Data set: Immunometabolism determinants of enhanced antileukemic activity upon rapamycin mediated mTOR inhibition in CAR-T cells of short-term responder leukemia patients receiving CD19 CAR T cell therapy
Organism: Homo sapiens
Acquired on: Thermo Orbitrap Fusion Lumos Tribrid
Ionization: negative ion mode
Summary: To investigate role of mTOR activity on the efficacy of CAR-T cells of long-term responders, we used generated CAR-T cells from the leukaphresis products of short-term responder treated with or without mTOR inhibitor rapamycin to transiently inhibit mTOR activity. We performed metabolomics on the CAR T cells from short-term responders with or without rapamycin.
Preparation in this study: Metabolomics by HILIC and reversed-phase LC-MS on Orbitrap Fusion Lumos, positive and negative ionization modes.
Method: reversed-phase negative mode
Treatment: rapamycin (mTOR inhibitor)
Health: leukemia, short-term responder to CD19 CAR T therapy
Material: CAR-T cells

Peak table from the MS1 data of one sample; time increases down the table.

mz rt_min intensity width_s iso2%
215.013 11.72 1.4e5 94 -
335.891 11.72 8.7e4 152 -
322.018 11.72 8.6e4 3 -
345.155 11.73 1.5e5 114 -
339.984 11.73 1.5e5 5 -
289.166 11.73 1.4e5 5 -
135.006 11.73 1.4e5 52 -
350.013 11.74 3.0e5 5 -
187.019 11.74 1.6e5 62 -
399.995 11.74 1.0e5 4 -
445.208 11.74 8.7e4 28 -
104.996 11.74 7.5e4 58 -
378.918 11.74 7.5e4 36 -
193.009 11.75 2.5e5 43 -
203.111 11.75 2.3e5 39 -
257.004 11.76 4.5e5 149 -
329.161 11.76 1.3e5 139 -
199.000 11.79 1.5e5 34 -
245.176 11.79 8.6e4 8 -
257.139 11.80 4.8e5 6 -
236.096 11.80 2.3e5 15 -
256.155 11.80 1.0e5 6 -
367.175 11.80 9.6e4 26 -
433.208 11.80 7.5e4 7 -
259.155 11.81 3.0e5 6 -
118.927 11.81 9.9e4 6 -
371.171 11.81 8.6e4 64 -
310.931 11.81 7.5e4 167 -
239.092 11.82 2.2e5 14 -
296.148 11.82 1.7e5 4 -
254.176 11.83 4.4e5 6 -
279.123 11.83 2.3e5 5 -
207.007 11.83 8.6e4 4 -
246.983 11.83 8.1e4 43 -
299.026 11.84 8.6e4 3 -
221.082 11.85 9.2e4 6 -
295.119 11.85 8.8e4 5 -
223.020 11.87 3.6e5 84 -
272.187 11.87 1.1e5 5 -
183.007 11.87 8.4e4 55 -
163.002 11.87 8.3e4 15 -
403.197 11.88 1.5e5 62 -
118.927 11.88 9.0e4 4 -
415.234 11.89 7.9e4 24 -
341.160 11.90 1.7e5 9 -
203.013 11.90 1.3e5 78 -
159.007 11.90 1.2e5 125 -
166.051 11.91 7.8e4 17 -
271.020 11.92 2.8e5 145 -
311.150 11.92 2.2e5 7 -
489.270 11.92 7.6e4 17 -
295.155 11.93 3.4e5 5 -
238.085 11.93 2.0e5 5 -
283.155 11.93 1.6e5 53 -
242.943 11.93 1.6e5 202 -
223.134 11.93 8.0e4 3 -
459.224 11.93 7.6e4 12 -
261.153 11.95 2.2e5 47 -
313.166 11.95 2.0e5 127 -
313.032 11.95 1.4e5 92 -
283.118 11.95 9.0e4 58 -
265.108 11.95 7.5e4 4 -
248.960 11.97 1.8e5 230 -
237.036 11.97 1.8e5 58 -
309.172 11.97 1.0e5 4 -
184.916 11.97 7.6e4 11 -
243.006 11.98 3.3e5 72 -
167.071 11.98 1.4e5 6 -
211.098 11.99 3.2e5 8 -
200.998 11.99 2.5e5 83 -
245.023 12.00 1.1e5 57 -
463.004 12.00 7.8e4 7 -
523.024 12.00 7.5e4 4 -
231.006 12.00 5.8e5 18 -
341.197 12.00 2.0e5 60 -
285.037 12.00 1.1e5 50 -
265.030 12.00 1.1e5 57 -
421.033 12.00 8.4e4 4 -
119.908 12.00 7.9e4 123 -
141.092 12.00 7.5e4 4 -
216.993 12.01 2.1e5 36 -
173.926 12.01 1.9e5 175 -
359.171 12.01 1.0e5 85 -
299.093 12.02 1.5e5 3 -
287.150 12.02 1.1e5 48 -
260.004 12.02 1.0e5 34 -
527.035 12.02 8.4e4 9 -
468.994 12.02 7.5e4 7 -
151.001 12.03 1.1e5 35 -
375.166 12.03 8.4e4 3 -
164.927 12.03 7.5e4 172 -
167.108 12.04 1.0e5 8 -
355.176 12.04 9.7e4 53 -
297.171 12.05 4.5e5 24 -
237.111 12.05 4.3e5 5 -
197.118 12.05 1.2e5 3 -
173.118 12.05 1.1e5 7 -
495.010 12.05 8.2e4 6 -
236.979 12.05 8.0e4 10 -
167.013 12.06 1.0e5 48 -
